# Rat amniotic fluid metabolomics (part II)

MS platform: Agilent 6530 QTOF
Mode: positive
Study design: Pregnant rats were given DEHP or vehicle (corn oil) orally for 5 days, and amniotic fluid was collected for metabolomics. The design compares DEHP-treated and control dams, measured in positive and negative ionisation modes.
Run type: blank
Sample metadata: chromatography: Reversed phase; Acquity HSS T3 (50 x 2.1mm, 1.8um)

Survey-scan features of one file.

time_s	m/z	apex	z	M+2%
29	125.986	1.3e6	1	1
29	84.960	4.4e5	1	1
29	214.918	1.5e5	-	-
29	167.013	8.7e4	1	-
29	255.944	5.1e4	-	-
30	110.009	1.2e6	1	14
30	151.035	5.4e5	1	14
30	239.967	1.9e5	1	17
30	198.940	1.5e5	1	15
30	129.980	2.7e4	-	-
30	223.989	1.8e5	-	-
30	224.990	5.3e4	-	-
30	225.988	5.3e4	1	8
30	328.898	3.7e4	1	19
30	265.016	2.8e4	-	-
30	182.963	2.8e4	-	-
31	147.113	2.7e4	-	-
32	272.944	2.9e4	-	-
32	288.922	4.4e4	-	-
33	226.952	2.0e5	-	-
33	90.977	1.1e5	-	-
33	242.926	7.6e4	-	-
33	158.964	6.9e4	-	-
33	216.922	6.0e4	-	-
37	118.066	3.3e5	1	-
37	193.133	2.0e5	-	-
37	221.164	6.9e4	-	-
37	136.027	4.4e4	-	-
37	279.169	3.5e4	1	-
37	152.002	3.0e4	-	-
38	61.023	3.7e5	1	-
38	114.046	7.1e4	1	-
38	121.051	4.6e4	-	-
38	146.096	4.3e4	-	-
38	129.045	3.2e4	-	-
40	629.141	3.9e4	-	-
43	315.079	1.2e6	1	2
43	331.052	1.9e5	1	9
43	629.152	9.4e4	1	6
43	215.014	9.0e4	1	-
43	645.124	4.0e4	1	16
45	623.135	3.1e4	1	7
45	160.059	2.8e4	-	-
46	293.098	3.9e6	1	2
48	235.092	6.8e4	1	-
48	189.087	4.4e4	-	-
51	130.050	3.5e5	1	-
51	152.034	6.1e4	1	2
51	84.044	3.2e4	1	-
52	118.086	9.2e5	1	1
52	72.081	6.6e5	1	-
54	204.123	2.5e5	1	1
55	276.828	5.6e4	3	-
56	130.084	8.1e4	-	-
57	150.058	5.5e5	1	-
57	104.053	4.3e4	1	5
58	133.031	8.0e4	1	-
58	169.035	5.3e5	1	1
60	215.016	7.2e4	1	2
61	221.095	2.6e4	1	6
64	137.046	2.0e5	1	-
64	175.000	3.0e4	-	-
65	159.028	4.2e4	-	-
65	123.055	4.0e4	1	-
70	130.050	2.0e5	1	-
70	152.032	4.5e4	-	-
71	129.052	1.2e5	-	-
75	154.047	2.8e4	1	-
77	182.081	1.2e6	1	1
77	165.054	1.7e5	1	-
77	136.075	7.9e4	1	-
78	204.063	2.6e4	1	-
78	229.154	3.7e4	-	-
89	132.102	3.8e6	1	1
89	86.097	1.7e6	1	-
89	154.083	2.9e4	1	-
96	218.139	5.1e4	1	2
99	131.075	1.1e5	-	-
107	153.066	3.9e4	-	-
110	162.059	2.8e6	1	5
121	233.127	3.5e4	2	-
125	229.640	2.9e4	2	-
130	209.092	9.4e4	1	6
140	346.158	2.7e4	3	-
141	125.986	6.2e4	-	-
147	247.093	2.7e4	1	-
148	166.052	4.0e6	1	1
148	120.048	8.1e5	1	-
148	188.033	5.3e4	1	1
149	149.026	3.5e4	1	6
157	122.057	7.1e4	1	-
163	233.619	2.7e4	2	-
166	232.154	4.2e4	1	-
183	174.053	5.1e4	1	-
183	152.071	3.7e4	1	2
205	157.084	5.7e4	1	1
208	181.073	1.7e5	1	1
209	355.702	3.9e4	2	-
212	231.171	5.3e4	1	-
215	205.098	2.8e6	1	30
215	188.071	1.2e6	-	-
215	189.070	4.8e5	1	1
215	409.188	9.3e4	1	57
215	227.080	8.3e4	1	28
215	207.217	5.6e4	-	-
226	157.084	1.5e5	1	-
232	220.120	2.5e5	1	1
234	207.111	6.5e4	1	2
246	247.145	1.6e5	1	2
246	269.127	4.7e4	1	-
253	181.073	3.0e5	1	1
256	172.133	5.6e4	1	1
258	210.044	2.7e4	-	-
260	157.084	6.0e4	-	-
264	181.072	4.7e4	-	-
268	136.074	2.2e5	1	1
268	114.092	1.3e5	1	-
268	249.158	3.2e4	1	-
274	246.170	5.3e4	1	3
275	261.145	7.8e4	1	3
282	210.044	2.8e4	-	-
287	202.048	9.8e4	1	1
287	351.525	2.4e5	3	-
287	526.783	9.5e4	2	-
287	180.066	9.1e4	1	1
287	364.174	3.2e4	3	-
288	105.034	3.8e4	1	1
290	261.131	2.7e4	1	-
294	275.496	4.3e4	3	-
295	228.063	2.9e4	1	3
297	379.220	3.3e4	2	-
298	358.209	3.2e4	2	-
306	125.987	1.2e5	-	-
306	84.960	4.2e4	-	-
315	244.674	2.4e5	2	-
315	288.213	3.0e4	1	-
315	488.327	2.7e4	1	7
318	121.051	1.0e6	1	-
318	139.061	1.0e6	1	1
322	268.005	3.2e4	1	8
343	448.734	7.2e4	2	-
349	387.202	3.0e4	2	-
353	195.089	7.8e5	1	1
360	305.158	5.5e4	1	2
380	160.134	4.7e4	1	-
383	510.305	1.3e5	1	6
386	299.173	1.5e5	2	-
390	276.042	5.0e4	1	6
391	254.060	3.3e4	1	6
394	334.692	3.8e5	2	-
397	379.205	1.7e5	2	-
397	757.400	2.7e4	1	12
397	197.116	6.9e4	1	-
398	245.187	6.5e4	1	2
398	371.681	1.2e5	2	-
422	349.184	1.2e5	1	3
422	352.865	5.3e4	3	-
428	256.016	3.4e4	1	66
445	355.860	2.7e4	3	-
456	359.526	2.7e4	3	-
476	393.211	1.7e5	1	3
476	279.171	6.4e4	1	3
476	256.111	3.8e4	1	34
476	371.229	2.7e4	1	4
490	348.192	3.1e4	3	-
490	354.196	1.6e5	3	-
490	530.788	1.0e5	2	-
490	541.779	3.3e4	2	-
501	549.788	1.1e6	2	-
501	379.511	7.9e4	3	-
501	366.862	5.1e4	3	-
501	550.490	4.0e4	-	-
501	560.778	3.6e4	2	-
504	176.071	4.0e4	-	-
510	369.132	1.1e5	1	3
511	329.139	4.5e5	1	3
511	283.134	2.0e5	1	-
511	311.129	2.0e5	1	4
511	715.273	1.7e5	1	12
511	285.149	1.2e5	1	3
511	712.263	9.1e4	2	-
511	267.138	7.3e4	1	3
511	366.123	6.4e4	2	-
511	539.193	6.3e4	2	-
511	239.143	3.1e4	1	-
511	386.636	2.7e4	2	-
511	182.565	7.2e4	2	-
511	234.079	3.4e4	2	-
511	343.155	3.3e4	1	5
516	421.893	3.8e4	3	-
525	437.237	1.6e5	1	4
525	415.255	2.8e4	1	-
535	331.154	3.8e4	1	4
535	303.160	2.8e4	1	4
553	768.849	3.9e4	2	-
560	475.271	4.5e4	3	-
567	481.263	1.3e5	1	4
574	286.202	1.1e5	1	2
596	239.092	5.7e4	1	-
596	279.085	4.0e4	1	-
603	404.556	9.5e5	3	-
603	606.329	6.6e5	2	-
603	417.204	8.3e4	3	-
603	405.063	5.2e4	3	-
603	398.552	4.5e4	3	-
603	617.320	3.4e4	2	-
603	313.156	3.3e4	2	-
606	525.289	8.3e4	1	6
613	229.142	6.3e4	1	2
613	452.738	7.4e4	2	-
617	471.738	2.0e5	2	-
617	327.477	4.1e4	3	-
622	229.142	5.7e4	1	-
625	190.086	3.3e4	1	-
631	277.096	3.1e4	1	3
638	233.079	3.9e4	1	-
641	569.315	4.0e4	1	6
669	217.048	2.5e5	1	2
669	163.039	5.0e4	1	1
703	288.218	7.3e4	1	2
705	577.101	4.7e4	1	-
705	577.301	3.8e4	-	-
705	721.374	3.5e4	1	-
706	721.126	3.6e4	2	-
706	576.901	2.7e4	1	-
712	528.280	3.1e5	2	-
712	365.171	5.9e4	3	-
728	686.949	4.6e4	1	-
728	687.150	3.4e4	-	-
729	686.750	4.3e4	1	-
764	682.099	3.2e4	2	-
766	723.028	9.6e4	3	-
774	718.866	4.1e4	2	-
783	219.102	3.1e4	1	-
783	259.095	8.2e4	1	6
783	245.116	6.1e4	1	2
789	464.193	3.1e4	1	5
801	259.085	3.9e4	1	-
814	631.009	4.2e4	3	-
832	363.217	3.2e4	1	6
832	385.199	2.8e4	1	7
839	314.234	6.6e4	1	3
878	213.146	3.8e4	1	-
901	245.079	3.3e4	1	-
913	273.111	2.7e4	1	4
918	357.204	2.7e4	1	5
921	259.131	3.6e4	1	3
922	316.250	1.4e5	1	3
922	585.272	1.3e5	1	8
944	263.090	2.7e5	1	2
944	223.097	2.3e5	1	-
944	138.550	5.3e4	1	4
944	181.085	3.9e4	1	-
944	160.545	3.9e4	2	-
947	231.102	3.2e4	1	-
947	499.144	3.2e4	1	8
947	315.055	3.1e4	1	-
947	135.029	3.1e4	-	-
947	310.076	2.8e4	1	-
948	155.542	7.0e4	2	-
952	167.086	4.7e4	1	2
952	265.085	4.6e4	1	-
970	250.178	3.0e4	1	2
970	282.205	4.4e4	1	3
990	409.163	7.8e4	1	4
1026	141.959	3.2e4	-	-
1039	333.168	3.1e4	1	-
1056	303.122	2.8e4	1	-
1070	286.145	2.8e5	1	2
1070	308.127	1.6e5	1	2
1070	593.263	7.2e4	1	9
1074	368.280	3.4e4	1	4
1079	239.162	5.7e4	1	-
1079	344.280	5.2e4	1	-
1084	294.114	4.9e5	1	2
1092	337.106	4.2e5	1	3
1092	149.060	3.0e4	1	-
1103	633.256	4.2e4	1	9
1106	302.215	4.5e4	1	6
1113	319.074	5.2e4	1	33
1122	583.256	5.1e4	1	8
1124	174.560	4.8e4	2	-
1124	291.121	1.7e5	1	-
1124	251.129	1.5e5	1	2
1124	152.565	4.0e4	2	-
1132	249.183	3.9e4	1	-
1135	143.560	6.2e4	-	-
1135	286.112	4.0e4	1	-
1138	466.317	3.6e4	1	7
1138	252.636	2.9e4	2	-
1142	370.296	4.8e4	1	4
1143	167.013	2.7e4	-	-
1147	249.183	4.2e4	1	-
1166	512.336	3.4e4	1	6
1173	445.332	4.2e4	1	6
1173	503.335	4.1e4	1	6
1178	331.189	4.9e4	1	-
1183	235.169	3.1e4	1	-
1192	252.128	3.1e4	-	-
1193	481.354	3.2e5	1	6
1193	503.335	2.1e5	1	6
1193	983.679	1.0e5	1	22
1194	565.305	7.1e4	1	8
1194	606.332	3.6e4	1	11
1198	372.311	3.0e4	1	4
1206	301.142	8.3e4	1	3
1206	167.023	2.9e4	-	-
1212	531.221	4.0e4	1	7
1213	463.234	4.8e4	1	-
1216	305.137	1.0e5	1	-
1216	265.145	3.0e4	1	-
1222	432.312	1.6e5	1	4
1222	472.304	9.8e4	1	6
1222	414.301	9.2e4	1	5
1222	488.269	7.7e4	1	6
1230	365.137	7.0e4	1	4
1233	300.290	5.1e4	1	3
1241	301.142	2.1e5	1	3
1244	450.322	7.6e4	1	6
1244	244.638	3.8e4	2	-
1244	472.304	3.7e4	1	6
1244	432.311	2.7e4	1	7
1246	335.126	6.1e4	1	-
1250	301.142	2.8e5	1	2
1250	279.161	2.9e4	1	-
1258	239.165	5.1e4	1	-
1262	424.344	2.1e5	1	5
1267	293.209	3.2e4	1	9
1272	373.236	4.7e4	1	5
1272	339.251	2.7e4	1	-
1275	167.013	2.8e4	-	-
1279	400.344	1.5e5	1	4
1279	468.310	4.8e4	1	5
1279	253.632	3.5e4	2	-
1279	490.292	2.7e4	1	-
1282	269.209	6.4e4	1	-
1285	84.960	1.4e5	-	-
1287	125.987	4.2e5	-	-
1289	583.255	3.8e4	1	9
1289	293.210	2.8e4	1	-
1290	645.297	2.8e4	1	11
1290	426.359	2.8e5	1	5
1290	279.232	1.1e5	1	4
1290	335.199	2.9e4	-	-
1291	319.225	1.6e5	1	-
1294	468.310	4.8e5	1	4
1294	490.292	3.9e5	1	5
1294	253.632	2.5e5	2	-
1294	487.280	4.2e4	2	-
1297	357.279	6.1e4	1	-
1298	335.220	8.1e4	1	-
1298	351.188	3.4e4	-	-
1299	516.307	4.6e4	1	-
1299	494.325	6.0e4	1	6
1299	266.640	3.6e4	2	-
1303	309.204	1.3e6	1	2
1303	199.169	8.1e4	1	-
1303	111.117	6.4e4	1	-
1303	371.175	3.6e4	1	-
1303	595.417	3.4e4	1	-
1303	357.279	8.2e4	1	-
1303	319.225	6.3e4	1	-
1304	415.284	7.2e4	1	-
1304	518.325	1.0e5	1	6
1304	540.307	8.5e4	1	-
1304	278.640	5.6e4	2	-
1305	343.225	8.1e4	1	-
1305	321.240	5.8e4	1	-
1305	303.233	3.1e4	-	-
1305	367.226	2.8e4	1	11
1306	542.325	1.9e5	1	7
1306	564.307	1.4e5	1	6
1306	280.159	1.2e5	1	3
1306	290.640	1.0e5	2	-
1306	239.132	4.4e4	1	-
1306	339.159	4.2e4	1	41
1306	380.257	2.6e4	-	-
1308	482.325	2.8e4	1	7
1309	428.374	6.3e4	1	5
1310	494.326	5.5e5	1	5
1310	513.297	5.5e4	2	-
1310	516.308	4.8e5	1	-
1310	266.640	2.5e5	2	-
1312	343.225	7.9e4	1	-
1312	303.232	7.8e4	1	-
1313	431.315	6.3e4	1	-
1313	609.340	6.0e4	1	9
1313	453.297	3.6e4	1	-
1316	542.323	5.1e5	1	-
1316	526.306	2.8e4	2	-
1317	520.341	1.1e6	1	5
1317	279.648	3.6e5	2	-
1317	539.313	1.0e5	2	-
1317	288.634	3.1e4	2	-
1318	551.312	3.4e4	2	-
1318	544.341	3.3e5	1	6
1318	482.326	2.4e5	1	5
1318	291.648	1.2e5	2	-
1318	478.294	5.5e4	1	6
1319	566.323	1.6e5	1	-
